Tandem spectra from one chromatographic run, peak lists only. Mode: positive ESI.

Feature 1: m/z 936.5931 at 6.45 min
#m/z | intensity
655.4320 | 100.00
164.0864 | 98.29
528.3304 | 60.79
782.5341 | 54.69
264.1097 | 38.35
656.4340 | 35.64
783.5359 | 27.59
500.3343 | 26.22
529.3315 | 20.73
657.4410 | 14.82
933.4954 | 14.15
165.0894 | 12.33
934.4941 | 12.24
784.5403 | 10.51
501.3398 | 9.53
530.3378 | 7.04
934.5723 | 6.90
933.5878 | 5.72
237.2040 | 5.17
156.0761 | 4.10
117.0439 | 4.07
936.6038 | 3.73
265.1178 | 3.52
502.3497 | 3.38
210.1312 | 3.32
337.2345 | 3.18
933.7263 | 2.97
225.1518 | 2.69

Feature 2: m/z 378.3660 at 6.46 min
#m/z | intensity
378.3660 | 100.00
308.2853 | 13.04
309.2872 | 3.46
296.2838 | 3.10
154.1004 | 2.94
310.2974 | 1.35
166.1014 | 0.96
297.2858 | 0.94
184.1148 | 0.90
168.1177 | 0.88
322.3006 | 0.85
97.0705 | 0.76
124.0497 | 0.74
109.0729 | 0.70
199.9496 | 0.70
196.1539 | 0.68
105.0398 | 0.67
180.1215 | 0.66
95.0563 | 0.61
124.0848 | 0.56
83.0559 | 0.52
97.0327 | 0.51

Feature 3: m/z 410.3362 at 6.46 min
#m/z | intensity
105.0413 | 100.00
410.3351 | 88.57
306.2690 | 22.57
298.2066 | 19.36
214.1055 | 14.79
408.3758 | 12.38
284.2849 | 9.48
370.2663 | 8.50
110.0323 | 8.43
136.0517 | 8.37
307.2716 | 7.12
106.0459 | 6.99
366.3630 | 5.15
124.0497 | 5.08
367.3698 | 4.86
318.2701 | 4.57
228.1230 | 4.23
376.3504 | 4.22
299.2084 | 4.20
79.0229 | 3.84
103.0258 | 3.64
215.1084 | 2.85
408.3245 | 2.60
380.3835 | 2.49
285.2849 | 2.24
111.0362 | 2.12

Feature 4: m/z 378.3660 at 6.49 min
#m/z | intensity
378.3656 | 100.00
308.2845 | 9.46
154.1009 | 4.93
296.2855 | 2.69
309.2893 | 2.19
168.1171 | 2.10
310.2966 | 2.02
322.3002 | 1.86
376.3480 | 1.48
97.0708 | 1.11
84.0117 | 1.09
166.0992 | 0.92
180.1194 | 0.88
196.1513 | 0.81
182.1342 | 0.72
124.0495 | 0.70
71.0512 | 0.70
83.0562 | 0.67
149.1099 | 0.67
336.3157 | 0.65
81.0383 | 0.65
320.2845 | 0.59
69.0361 | 0.59
124.0870 | 0.58
184.1152 | 0.57
126.1006 | 0.54
107.0564 | 0.52
126.0673 | 0.52

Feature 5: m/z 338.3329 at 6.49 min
#m/z | intensity
256.2502 | 100.00
338.3328 | 29.22
74.0629 | 16.55
257.2520 | 15.30
83.0543 | 13.79
135.0924 | 12.35
121.0754 | 11.79
100.0481 | 10.53
167.9721 | 10.35
111.0901 | 9.91
107.0578 | 9.47
95.0556 | 9.28
109.0729 | 8.22
149.1100 | 8.15
97.0361 | 7.78
97.0709 | 7.78
312.3191 | 7.71
296.3182 | 7.21
153.1059 | 7.15
111.0511 | 6.96
125.0700 | 6.65
93.0392 | 6.40
105.0418 | 6.40
163.1285 | 6.08
167.1216 | 6.08
142.0987 | 5.77
198.1616 | 5.64
181.1411 | 5.08

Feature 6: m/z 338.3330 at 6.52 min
#m/z | intensity
256.2499 | 100.00
167.9726 | 54.30
338.3306 | 37.62
97.0715 | 24.77
257.2534 | 14.55
97.0360 | 12.10
149.1111 | 11.98
74.0638 | 11.85
95.0570 | 10.90
109.0739 | 10.21
135.0931 | 10.21
121.0730 | 10.08
69.0363 | 10.02
111.0540 | 9.39
312.3186 | 9.27
114.0641 | 9.14
144.1164 | 8.89
105.0414 | 8.82
102.0620 | 7.56
296.3211 | 7.50
303.2925 | 6.99
139.1243 | 6.93
81.0373 | 6.74
83.0532 | 6.62
163.1262 | 6.37
158.1299 | 6.24
100.0463 | 6.05
169.9678 | 5.92

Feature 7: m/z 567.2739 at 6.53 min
#m/z | intensity
564.4767 | 100.00
400.2824 | 80.52
565.4757 | 38.79
106.0035 | 37.60
72.0108 | 30.03
401.2849 | 29.20
263.2226 | 25.32
109.0735 | 19.48
245.2137 | 18.05
565.3925 | 17.41
105.0422 | 17.04
564.5995 | 12.57
123.0924 | 12.10
565.2311 | 12.10
121.0750 | 9.83
564.3033 | 9.47
237.0676 | 9.42
149.0716 | 8.76
161.1112 | 8.64
173.1109 | 8.28
147.0944 | 8.17
100.0848 | 8.11
502.2213 | 7.93
97.0727 | 7.45
121.0385 | 7.27
503.2368 | 7.21
298.2646 | 7.09
308.2859 | 7.09

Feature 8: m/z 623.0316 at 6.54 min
#m/z | intensity
623.0320 | 100.00
540.0040 | 91.86
477.9855 | 34.38
558.0159 | 29.38
393.9644 | 20.26
475.9904 | 18.19
455.9843 | 16.50
413.9707 | 15.26
331.9446 | 11.57
415.9677 | 10.75
541.0068 | 10.32
351.9514 | 8.57
289.9312 | 6.02
457.9775 | 5.84
353.9464 | 4.80
269.9243 | 4.30
329.9485 | 3.96
478.9853 | 3.90
125.9659 | 3.78
395.9611 | 3.75
287.9366 | 3.74
373.9569 | 3.61
291.9268 | 3.60
333.9413 | 3.47
352.9367 | 3.44

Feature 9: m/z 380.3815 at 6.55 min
#m/z | intensity
378.3658 | 100.00
380.3814 | 58.25
298.2986 | 12.40
308.2845 | 11.91
154.1004 | 4.07
299.3029 | 3.05
310.2989 | 2.48
296.2826 | 2.28

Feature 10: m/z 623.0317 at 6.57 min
#m/z | intensity
623.0313 | 100.00
540.0042 | 96.76
477.9854 | 39.03
558.0165 | 31.40
475.9900 | 23.56
393.9640 | 23.03
455.9836 | 19.12
415.9658 | 15.65
413.9710 | 14.68
331.9452 | 11.76
541.0043 | 10.93
351.9516 | 9.12
289.9314 | 7.53
457.9773 | 6.72
395.9608 | 5.57
269.9240 | 5.34
353.9461 | 5.29
290.9151 | 4.91
478.9832 | 4.63
287.9371 | 4.63
291.9274 | 4.40
333.9418 | 4.30
311.9370 | 4.18
559.0173 | 4.16
329.9488 | 4.12

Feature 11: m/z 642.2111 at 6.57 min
#m/z | intensity
355.0613 | 100.00
237.0642 | 80.47
299.0506 | 47.71
284.9977 | 39.18
356.0622 | 37.55
359.0198 | 23.97
223.0471 | 22.55
357.0597 | 20.68
238.0653 | 19.73
371.0937 | 15.53
300.0517 | 15.23
606.3770 | 14.72
225.0264 | 12.49
281.0391 | 12.09
73.0134 | 10.64
239.0673 | 10.07
266.9868 | 9.30
285.9983 | 9.20
301.0482 | 8.33
429.0821 | 8.23
360.0219 | 7.57
167.0335 | 7.41
607.3771 | 7.09
341.0092 | 6.99
149.0219 | 6.35
286.9951 | 6.21
373.0798 | 6.09
372.0944 | 5.87

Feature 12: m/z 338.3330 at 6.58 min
#m/z | intensity
167.9724 | 100.00
256.2491 | 27.15
338.3328 | 10.55
169.9701 | 7.78
168.9761 | 7.64
336.1702 | 5.68
83.0536 | 4.36
97.0722 | 4.31
121.0737 | 4.10
102.0607 | 3.79
257.2513 | 3.73
135.0912 | 3.57
114.0639 | 3.33
95.0554 | 3.09
109.0728 | 3.01
107.0570 | 2.97
111.0523 | 2.61
142.0976 | 2.47
86.0276 | 2.43
81.0376 | 2.31
123.9933 | 2.27
69.0356 | 2.03
149.1110 | 2.03

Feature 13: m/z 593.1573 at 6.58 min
#m/z | intensity
355.0606 | 100.00
284.9978 | 60.69
299.0500 | 58.30
356.0614 | 36.38
239.0792 | 34.62
167.0339 | 21.97
73.0131 | 20.95
266.9839 | 20.65
149.0209 | 20.48
285.9986 | 20.07
418.9856 | 19.35
221.0681 | 15.48
357.0590 | 15.04
300.0507 | 14.62
281.0377 | 13.53
210.1308 | 12.40
240.0815 | 12.40
591.4937 | 11.86
590.4951 | 11.44
117.0433 | 8.36
303.0085 | 8.31
591.4508 | 7.54
286.9957 | 7.25
591.4174 | 7.15
400.9764 | 7.08
268.9666 | 6.88
344.9699 | 6.49
147.0424 | 6.30

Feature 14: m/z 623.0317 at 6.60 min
#m/z | intensity
623.0317 | 100.00
540.0043 | 91.09
477.9854 | 35.24
558.0160 | 28.86
393.9649 | 21.07
475.9901 | 19.55
455.9830 | 19.08
413.9712 | 12.32
415.9664 | 12.06
331.9445 | 11.64
541.0060 | 10.31
289.9319 | 6.77
351.9521 | 6.43
457.9796 | 6.41
290.9151 | 4.31
269.9247 | 4.31
125.9666 | 4.18
329.9494 | 4.18
353.9479 | 4.08
478.9823 | 4.07
291.9272 | 3.81
287.9361 | 3.72
373.9572 | 3.66

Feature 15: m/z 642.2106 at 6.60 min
#m/z | intensity
355.0611 | 100.00
237.0637 | 73.10
299.0508 | 52.39
284.9976 | 36.87
356.0624 | 32.67
359.0198 | 24.33
223.0475 | 23.57
357.0604 | 20.74
238.0648 | 20.21
371.0930 | 13.39
225.0279 | 11.88
300.0512 | 11.75
281.0388 | 11.19
266.9863 | 10.04
285.9992 | 9.59
239.0722 | 8.81
360.0198 | 7.93
429.0827 | 7.53
301.0489 | 7.40
297.0709 | 7.02
639.4443 | 6.65
341.0095 | 6.46
149.0220 | 5.31
73.0139 | 5.19
394.3622 | 5.15
286.9968 | 4.86
372.0942 | 4.72
430.0855 | 4.46

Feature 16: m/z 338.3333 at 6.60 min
#m/z | intensity
167.9726 | 100.00
256.2502 | 21.24
169.9685 | 8.90
338.3328 | 6.21
168.9752 | 4.83
336.1730 | 4.82
121.0747 | 4.32
116.0806 | 3.96
83.0547 | 3.45
257.2551 | 3.31
95.0554 | 2.74
135.0928 | 2.66
97.0704 | 2.45
296.3196 | 2.27
100.0447 | 2.19
128.0815 | 2.12

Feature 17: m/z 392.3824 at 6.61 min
#m/z | intensity
134.0719 | 100.00
312.3152 | 62.45
392.3820 | 54.44
323.2503 | 26.95
322.2426 | 17.68
313.3202 | 16.77
135.0757 | 9.19
135.0909 | 8.18
149.0004 | 7.78
310.3000 | 6.84
97.0710 | 5.36
102.0643 | 5.33
109.0722 | 5.26
324.2549 | 5.10
100.0474 | 4.96
121.0751 | 4.96
390.3073 | 4.69
123.0897 | 4.59
293.2714 | 4.53
125.0696 | 4.43
114.0636 | 4.33
163.1272 | 4.33
128.0820 | 4.03
107.0592 | 3.79
83.0530 | 3.72
268.1711 | 3.56
95.0550 | 3.49
355.2391 | 3.39

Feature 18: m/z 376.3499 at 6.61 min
#m/z | intensity
376.3499 | 100.00
180.1185 | 38.31
194.1355 | 23.14
298.3002 | 19.68
124.0495 | 18.74
178.1030 | 11.28
306.2678 | 9.28
110.0314 | 8.64
184.1117 | 3.98
181.1227 | 3.39
137.0592 | 3.36
193.1268 | 3.16
195.1402 | 3.16
166.1012 | 2.94
150.0677 | 2.79
125.0523 | 2.07
138.0658 | 1.66
107.0585 | 1.50
179.1071 | 1.42
307.2701 | 1.35
296.2826 | 1.33
109.0727 | 1.25
96.0503 | 1.16
79.0245 | 1.08
111.0324 | 1.07
320.2867 | 1.02
121.0750 | 0.98
136.0502 | 0.98

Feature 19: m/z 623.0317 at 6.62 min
#m/z | intensity
623.0323 | 100.00
540.0040 | 94.82
477.9858 | 38.39
558.0148 | 27.52
475.9890 | 20.06
393.9631 | 19.88
455.9836 | 18.81
413.9715 | 13.59
415.9659 | 13.45
331.9451 | 13.23
541.0065 | 10.07
351.9514 | 9.64
289.9321 | 6.80
457.9796 | 5.97
287.9365 | 4.79
395.9623 | 4.51
269.9236 | 4.50
353.9482 | 4.30
291.9279 | 3.96
290.9150 | 3.74

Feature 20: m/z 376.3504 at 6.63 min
#m/z | intensity
376.3506 | 100.00
180.1182 | 34.79
194.1351 | 21.48
124.0502 | 15.08
298.2986 | 14.64
178.1032 | 10.64
306.2683 | 9.45
110.0320 | 8.63
181.1228 | 3.84
195.1395 | 3.05
125.0527 | 2.72
123.0406 | 1.72
307.2736 | 1.71
184.1125 | 1.65
320.2903 | 1.55
122.0367 | 1.34
138.0672 | 1.32
193.1286 | 1.32
166.1028 | 1.31
150.0692 | 1.24
179.1029 | 1.16
137.0598 | 1.08
110.0674 | 0.98
81.0385 | 0.92
308.2827 | 0.85

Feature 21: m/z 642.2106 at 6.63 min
#m/z | intensity
237.0644 | 100.00
355.0616 | 96.73
639.4416 | 83.30
299.0526 | 58.54
356.0617 | 58.01
640.4438 | 57.13
284.9971 | 44.19
394.3629 | 39.45
223.0457 | 28.20
359.0197 | 23.13
371.0945 | 23.01
357.0614 | 22.50
640.5098 | 22.25
300.0502 | 17.88
640.5664 | 17.50
285.9964 | 16.69
219.1566 | 13.84
167.0340 | 13.40
301.0499 | 12.89
105.0409 | 12.45
73.0129 | 12.33
238.0648 | 12.33
283.2488 | 11.38
266.9875 | 11.32
429.0865 | 11.19
281.0391 | 10.81
225.0288 | 10.68
173.1127 | 10.17

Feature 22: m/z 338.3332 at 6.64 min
#m/z | intensity
167.9734 | 100.00
256.2500 | 41.70
338.3331 | 15.97
168.9770 | 9.33
169.9685 | 8.54
69.0356 | 8.03
100.0468 | 7.31
257.2558 | 7.24
135.0933 | 6.40
125.0710 | 5.28
296.3217 | 5.26
88.0445 | 5.10
83.0538 | 4.83
95.0563 | 4.74
336.1726 | 4.50
149.1137 | 4.11
107.0573 | 3.78
114.0625 | 3.78
102.0620 | 3.71
97.0718 | 3.68
97.0363 | 3.65
167.1190 | 3.38
99.0490 | 3.23
303.2945 | 3.20
226.1990 | 3.02
93.0382 | 2.84
279.1071 | 2.72
139.0871 | 2.66

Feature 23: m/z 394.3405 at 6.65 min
#m/z | intensity
394.3401 | 100.00
134.0715 | 15.72
323.2499 | 3.29
322.2425 | 2.42
135.0754 | 1.87
312.3143 | 1.28
324.2520 | 0.71
355.2420 | 0.54

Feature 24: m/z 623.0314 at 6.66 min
#m/z | intensity
623.0313 | 100.00
540.0042 | 81.26
477.9853 | 28.94
558.0159 | 25.35
475.9892 | 18.81
393.9642 | 17.09
455.9821 | 15.03
413.9704 | 11.03
415.9667 | 10.45
331.9445 | 10.11
541.0064 | 9.59
351.9523 | 5.91
289.9301 | 5.67
457.9818 | 4.77
373.9568 | 3.89
329.9483 | 3.64
269.9234 | 3.60

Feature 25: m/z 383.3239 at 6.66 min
#m/z | intensity
298.2995 | 100.00
299.3033 | 82.86
109.0369 | 68.85
97.0350 | 36.52
381.3851 | 26.83
383.3244 | 25.71
69.0356 | 17.71
380.3803 | 15.27
300.3061 | 12.06
111.0893 | 10.64
123.0544 | 10.19
121.0403 | 8.22
271.1960 | 6.70
81.0378 | 6.20
109.0707 | 6.10
381.3082 | 5.60
102.0640 | 5.18
147.0928 | 5.01
110.0418 | 4.79
159.0932 | 4.18
95.0551 | 3.73
98.0375 | 3.70
107.0581 | 3.68
97.0717 | 3.66
145.0771 | 3.66
185.1120 | 3.61
312.3197 | 3.56
173.1111 | 3.51

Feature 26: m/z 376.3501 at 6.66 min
#m/z | intensity
376.3501 | 100.00
180.1185 | 37.30
194.1352 | 19.93
124.0502 | 17.99
298.2995 | 13.61
178.1030 | 12.38
306.2696 | 8.54
110.0327 | 7.01
181.1220 | 3.14
195.1384 | 2.50
193.1269 | 2.49
137.0589 | 2.38
307.2708 | 2.36
179.1044 | 2.07
320.2861 | 1.87
138.0685 | 1.81
184.1136 | 1.48
123.0418 | 1.35
150.0679 | 1.34
166.1013 | 1.22
125.0534 | 0.93
105.0415 | 0.87
122.0348 | 0.87
111.0353 | 0.75

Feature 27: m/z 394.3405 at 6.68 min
#m/z | intensity
394.3405 | 100.00
134.0717 | 15.14
323.2501 | 3.40
322.2432 | 2.56
135.0752 | 1.46
324.2540 | 0.83
109.0371 | 0.52

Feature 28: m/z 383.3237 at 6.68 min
#m/z | intensity
109.0370 | 100.00
298.2991 | 95.26
299.3034 | 71.53
97.0355 | 68.36
383.3230 | 35.40
381.3850 | 21.63
69.0355 | 14.04
380.3814 | 13.68
111.0890 | 12.04
123.0533 | 9.77
121.0380 | 7.64
300.3055 | 7.26
133.0771 | 5.94
110.0393 | 5.71
147.0944 | 5.69
107.0575 | 5.37
119.0596 | 5.29
381.3089 | 5.20
81.0380 | 4.99
257.1741 | 4.68
253.1807 | 4.41
102.0637 | 4.28
173.1127 | 4.20
88.0453 | 4.07
271.1947 | 3.80
273.2078 | 3.69
163.0912 | 3.61
95.0548 | 3.55

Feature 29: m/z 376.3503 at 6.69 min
#m/z | intensity
376.3499 | 100.00
180.1184 | 32.89
194.1353 | 19.14
124.0494 | 17.49
298.2985 | 11.72
178.1026 | 9.91
306.2690 | 8.59
110.0324 | 7.20
195.1380 | 3.48
181.1219 | 3.08
138.0663 | 2.41
307.2740 | 2.11
193.1268 | 2.00
137.0585 | 1.87
150.0679 | 1.65
179.1062 | 1.61
123.0416 | 1.14
184.1140 | 1.00
122.0334 | 0.98
320.2835 | 0.90

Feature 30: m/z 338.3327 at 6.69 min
#m/z | intensity
256.2496 | 100.00
167.9722 | 99.51
338.3330 | 31.57
109.0736 | 15.89
97.0714 | 14.04
95.0563 | 12.67
257.2504 | 12.54
169.9682 | 12.05
114.0635 | 11.10
336.1747 | 10.00
102.0617 | 9.86
321.3000 | 9.59
149.1094 | 9.45
116.0800 | 9.25
296.3192 | 8.08
83.0524 | 7.06
137.1055 | 6.71
111.0901 | 6.57
135.0926 | 5.96
303.2933 | 5.48
100.0840 | 5.34
124.0583 | 5.34
198.2027 | 5.27
121.0761 | 5.07
139.0900 | 5.00
163.1240 | 4.73
211.1271 | 4.52

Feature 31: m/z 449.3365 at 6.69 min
#m/z | intensity
187.0573 | 100.00
253.1076 | 46.53
225.0735 | 43.92
199.0577 | 36.52
235.0960 | 36.33
149.0013 | 29.20
410.3589 | 28.88
449.3325 | 25.49
238.0818 | 25.37
211.0944 | 24.60
197.0777 | 23.58
171.0603 | 23.13
213.0738 | 22.44
97.0713 | 20.91
95.0555 | 17.40
147.0208 | 15.49
221.0798 | 15.36
392.3448 | 15.04
211.0554 | 14.86
227.0916 | 14.72
105.0418 | 14.47
85.0706 | 14.28
188.0566 | 14.21
69.0361 | 13.77
195.0632 | 13.45
193.0824 | 13.06
83.0550 | 12.11
223.0956 | 11.72

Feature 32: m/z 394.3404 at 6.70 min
#m/z | intensity
394.3404 | 100.00
134.0718 | 15.20
323.2508 | 3.46
322.2436 | 2.44
135.0756 | 1.58
324.2546 | 0.72
109.0370 | 0.51

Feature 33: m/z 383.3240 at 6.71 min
#m/z | intensity
109.0370 | 100.00
97.0352 | 76.76
383.3242 | 48.05
298.2994 | 46.14
299.3031 | 36.77
111.0894 | 22.38
69.0359 | 17.70
381.3865 | 14.77
123.0536 | 10.63
380.3807 | 10.31
110.0409 | 9.80
271.1922 | 8.07
147.0929 | 7.56
159.0941 | 7.30
81.0379 | 7.12
95.0556 | 6.48
213.1474 | 5.91
109.0735 | 5.80
121.0379 | 5.46
79.0225 | 5.33
149.1083 | 5.03
365.3140 | 4.73
253.1836 | 4.54
381.3152 | 4.32
273.2074 | 4.26
98.0390 | 4.21
175.1267 | 4.09
135.0924 | 4.04

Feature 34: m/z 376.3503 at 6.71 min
#m/z | intensity
376.3499 | 100.00
180.1187 | 36.67
194.1359 | 23.95
124.0497 | 19.62
298.2991 | 13.33
178.1027 | 11.55
306.2690 | 10.71
110.0325 | 9.27
181.1231 | 3.69
307.2720 | 3.46
193.1281 | 2.98
150.0685 | 2.42
166.1036 | 2.36
138.0687 | 2.28
195.1384 | 2.24
184.1140 | 1.85
320.2870 | 1.54
137.0607 | 1.38
125.0531 | 1.32
123.0411 | 1.01
96.0509 | 1.00
136.0498 | 0.96
111.0384 | 0.95
179.1089 | 0.93
122.0341 | 0.88
308.2813 | 0.82
112.0483 | 0.78

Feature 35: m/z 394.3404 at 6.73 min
#m/z | intensity
394.3403 | 100.00
134.0716 | 16.05
323.2508 | 3.26
322.2431 | 2.55
135.0751 | 1.54
109.0369 | 1.38
324.2531 | 0.76
97.0350 | 0.63

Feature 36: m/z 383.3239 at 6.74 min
#m/z | intensity
109.0366 | 100.00
298.2986 | 77.05
97.0351 | 70.46
299.3022 | 60.11
383.3233 | 36.79
381.3845 | 26.56
111.0899 | 23.84
380.3786 | 20.61
69.0352 | 18.07
123.0552 | 9.64
81.0374 | 8.13
271.1935 | 6.57
110.0423 | 6.48
149.1108 | 5.87
161.1114 | 5.60
105.0424 | 5.42
98.0394 | 5.29
185.1123 | 5.04
300.3051 | 4.74
365.3095 | 4.72
173.1136 | 4.69
159.0953 | 4.59
95.0558 | 4.39
163.0910 | 4.12
381.3112 | 4.12
310.3006 | 4.06
93.0380 | 3.99
157.0792 | 3.84

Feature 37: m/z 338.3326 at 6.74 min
#m/z | intensity
256.2500 | 100.00
338.3312 | 35.01
257.2529 | 22.51
83.0535 | 18.98
100.0464 | 12.24
163.1273 | 11.63
95.0561 | 10.33
97.0714 | 9.46
303.2921 | 9.40
109.0736 | 9.34
121.0743 | 9.22
97.0351 | 8.72
135.0910 | 8.04
81.0383 | 7.98
107.0568 | 7.48
116.0795 | 6.56
296.3144 | 6.49
123.0923 | 5.69
149.1084 | 5.57
114.0630 | 5.44
125.0701 | 5.38
156.1532 | 5.38
111.0866 | 5.32
79.0217 | 5.26
321.3054 | 5.26
102.0628 | 4.76
157.0811 | 4.58
280.1494 | 4.33

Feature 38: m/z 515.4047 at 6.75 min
#m/z | intensity
193.1012 | 100.00
194.1039 | 12.83
515.4024 | 11.88
237.0945 | 10.96
105.0414 | 9.43
212.1257 | 7.42
513.3968 | 6.39
200.1277 | 5.51
512.4778 | 3.70
512.4307 | 3.10
208.0601 | 2.84
106.0451 | 2.76
306.2698 | 2.30
513.4822 | 2.15

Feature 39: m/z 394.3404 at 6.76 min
#m/z | intensity
394.3403 | 100.00
134.0717 | 16.10
323.2495 | 3.76
322.2426 | 2.87
135.0752 | 1.84
109.0364 | 1.10
324.2546 | 0.79

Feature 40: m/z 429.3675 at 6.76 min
#m/z | intensity
165.0697 | 100.00
177.0712 | 16.74
191.0883 | 16.32
163.0907 | 16.09
205.1050 | 14.54
149.0727 | 13.54
429.3673 | 12.70
166.0731 | 11.36
219.1210 | 6.98
175.0915 | 6.70
137.0717 | 5.69
233.1377 | 4.58
135.0567 | 3.82
187.0929 | 3.58
201.1092 | 3.26
139.0511 | 3.23
178.0748 | 2.90
164.0938 | 2.76
173.1139 | 2.76
159.0953 | 2.72
177.1075 | 2.45
247.1547 | 2.44
192.0909 | 2.42
109.0736 | 2.20
203.0887 | 2.20
189.1084 | 2.20
95.0560 | 2.13
179.0865 | 2.05

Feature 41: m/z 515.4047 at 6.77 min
#m/z | intensity
193.1012 | 100.00
237.0949 | 14.27
194.1045 | 7.70
512.4831 | 5.87
105.0411 | 5.57
212.1272 | 5.36
200.1225 | 3.99
513.4059 | 3.86
512.4207 | 3.66
513.3729 | 2.80
471.4147 | 2.39
513.4733 | 2.37
135.0923 | 2.32
238.0984 | 2.16

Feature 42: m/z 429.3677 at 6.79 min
#m/z | intensity
165.0697 | 100.00
177.0714 | 21.52
163.0905 | 17.52
205.1046 | 16.87
191.0877 | 16.83
166.0735 | 14.01
429.3678 | 11.91
149.0733 | 11.58
219.1211 | 7.79
175.0914 | 5.69
137.0716 | 5.18
135.0555 | 4.58
201.1095 | 4.30
187.0936 | 3.85
177.1078 | 3.47
233.1381 | 3.47
159.0956 | 3.16
247.1532 | 2.66
164.0942 | 2.65
189.1085 | 2.64
192.0923 | 2.53
173.1125 | 2.49
303.2213 | 2.49
215.1244 | 2.25
173.0748 | 2.24
139.0512 | 2.09
401.3352 | 2.03

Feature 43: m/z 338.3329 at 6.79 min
#m/z | intensity
256.2501 | 100.00
338.3310 | 30.71
135.0933 | 13.60
97.0707 | 12.61
296.3199 | 8.37
257.2515 | 8.21
121.0769 | 8.10
114.0643 | 7.40
107.0564 | 7.34
111.0904 | 7.18
149.1100 | 6.90
111.0527 | 6.26
69.0346 | 5.98
167.9718 | 5.17
303.2907 | 5.11
95.0552 | 4.90
170.1317 | 4.57
100.0465 | 4.46
163.1255 | 4.46
321.3090 | 4.30
83.0543 | 4.08
212.1340 | 3.97
88.0441 | 3.92
149.0695 | 3.92
155.0623 | 3.92
109.0737 | 3.64
114.0969 | 3.64

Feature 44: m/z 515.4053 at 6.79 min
#m/z | intensity
193.1009 | 100.00
105.0420 | 61.83
212.1246 | 45.00
237.0943 | 40.60
512.4745 | 38.20
513.4165 | 32.39
200.1253 | 30.70
163.0885 | 25.04
513.4775 | 19.67
306.2662 | 17.68
123.0149 | 17.40
235.0787 | 14.85
173.1133 | 13.72
197.0622 | 12.73
513.3195 | 12.02
106.0484 | 11.60
135.0890 | 11.60
109.0732 | 10.75
119.0584 | 10.61
259.1212 | 10.61
417.3795 | 9.62

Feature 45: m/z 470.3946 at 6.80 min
#m/z | intensity
468.4515 | 100.00
364.3497 | 62.40
107.0206 | 21.59
365.3526 | 18.87
105.0419 | 15.48
470.3912 | 13.44
142.1365 | 11.76
109.0723 | 11.35
428.3484 | 10.72
186.1286 | 9.25
207.0839 | 9.15
467.3651 | 7.58
95.0569 | 7.32
112.0847 | 6.54
128.0827 | 6.27
282.2675 | 6.27
247.2262 | 5.96
366.3627 | 5.91
81.0385 | 5.80
166.1366 | 5.75
205.1034 | 5.70
83.0541 | 5.12
97.0717 | 5.07
283.2733 | 4.91
329.1557 | 4.86
468.3713 | 4.86
151.1244 | 4.65
467.4385 | 4.65

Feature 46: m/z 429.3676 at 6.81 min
#m/z | intensity
165.0697 | 100.00
205.1041 | 18.74
163.0897 | 18.12
177.0705 | 16.32
191.0879 | 16.00
429.3676 | 12.52
149.0730 | 11.51
166.0730 | 10.21
219.1204 | 7.89
137.0716 | 6.23
175.0911 | 6.09
201.1109 | 4.57
135.0554 | 3.69
159.0938 | 3.52
233.1391 | 3.31
173.1120 | 3.30
109.0734 | 3.30
178.0739 | 3.12
247.1559 | 3.05
303.2205 | 2.89
177.1078 | 2.71
187.0912 | 2.60
192.0930 | 2.58
95.0553 | 2.41
139.0512 | 2.32
275.1880 | 2.32
189.1077 | 2.30
105.0417 | 2.22

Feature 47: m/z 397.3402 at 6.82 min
#m/z | intensity
109.0368 | 100.00
97.0353 | 69.38
395.3434 | 39.06
397.3407 | 35.47
123.0553 | 26.15
394.3397 | 21.94
109.0722 | 12.76
161.1107 | 9.72
135.0908 | 9.48
159.0959 | 9.16
177.1074 | 8.86
147.0932 | 8.51
145.0787 | 8.37
133.0753 | 8.34
119.0590 | 8.06
173.1126 | 7.90
163.1265 | 7.88
134.0727 | 7.83
175.1277 | 7.74
95.0559 | 7.34
81.0382 | 7.25
313.2420 | 7.25
163.0890 | 6.83
295.2331 | 6.56
253.1811 | 6.53
121.0748 | 5.93
107.0568 | 5.90
213.1453 | 5.79

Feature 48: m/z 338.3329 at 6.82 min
#m/z | intensity
256.2495 | 100.00
338.3322 | 19.01
257.2529 | 16.50
95.0566 | 14.75
83.0536 | 11.24
114.0644 | 10.28
93.0394 | 9.95
97.0708 | 9.48
107.0563 | 8.31
102.0627 | 6.76
191.1607 | 5.65
88.0446 | 5.48
139.0894 | 5.00
303.2983 | 4.74
100.0470 | 4.63
177.1466 | 4.63
97.0367 | 4.42
156.1123 | 4.31
209.0598 | 4.31
163.0545 | 4.15
163.1270 | 4.15
193.0666 | 3.94
114.0984 | 3.89
205.1771 | 3.52

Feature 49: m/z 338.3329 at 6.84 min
#m/z | intensity
256.2502 | 100.00
338.3296 | 24.94
97.0721 | 14.44
257.2543 | 13.09
114.0632 | 10.86
111.0894 | 9.32
97.0363 | 8.95
258.2538 | 8.27
296.3156 | 7.10
95.0547 | 6.67
105.0423 | 6.48
149.1096 | 6.42
121.0754 | 6.30
125.0702 | 5.87
135.0902 | 5.68
83.0546 | 5.62
171.0985 | 5.37
139.0867 | 5.18
321.3052 | 5.06
111.0539 | 4.82
88.0464 | 4.75
153.1016 | 4.44
100.0831 | 4.38
197.1122 | 4.26
93.0366 | 4.20
141.1116 | 4.20

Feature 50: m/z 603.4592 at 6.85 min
#m/z | intensity
235.1138 | 100.00
309.1929 | 54.74
207.0823 | 46.97
603.4602 | 45.95
317.2355 | 42.29
291.1803 | 20.80
601.4688 | 20.75
600.4871 | 19.15
501.3504 | 17.86
600.5655 | 17.76
236.1199 | 17.21
529.3830 | 15.47
333.2325 | 15.36
318.2368 | 14.37
121.0361 | 11.32
173.1117 | 10.87
310.1979 | 10.47
292.1827 | 9.53
105.0408 | 9.28
231.1215 | 8.78
334.2340 | 8.63
335.2418 | 7.08
305.1620 | 6.59
332.2570 | 6.23
275.1846 | 5.94
100.0821 | 5.88
503.2406 | 5.88
273.1349 | 5.83

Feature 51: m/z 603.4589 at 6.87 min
#m/z | intensity
235.1153 | 100.00
603.4649 | 64.84
207.0819 | 58.30
309.1924 | 48.27
291.1817 | 31.98
333.2316 | 29.13
317.2343 | 27.69
601.4771 | 26.54
529.3819 | 22.69
601.5363 | 19.89
600.5731 | 18.24
149.0728 | 15.14
600.5327 | 15.14
600.4879 | 14.70
501.3510 | 12.89
121.0360 | 11.94
208.0850 | 11.49
105.0423 | 11.35
530.3875 | 9.84
318.2404 | 9.59
273.1337 | 9.20
349.2252 | 8.04
100.0813 | 7.79
310.1972 | 7.50
173.1135 | 7.29
185.1164 | 6.90
316.2288 | 6.90
335.2433 | 6.80

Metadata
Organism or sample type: Moorena bouillonii
Instrument: impact HD
Study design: Crude extracts of field-collected -cultured Moorena bouillonii and related Lyngbya cyanobacteria from many tropical sites were profiled by LC-MS/MS for molecular networking. Samples include QC and analysis blanks; sites include shrimp-associated and non-associated collections.
Setting: Guam
Material: cyanobacterial biomass
Latitude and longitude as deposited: 13.32 N, 144.65 E
Extract: dichloromethane-methanol (2:1)
Shrimp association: shrimp
Dataset: Moorena bouillonii extracts
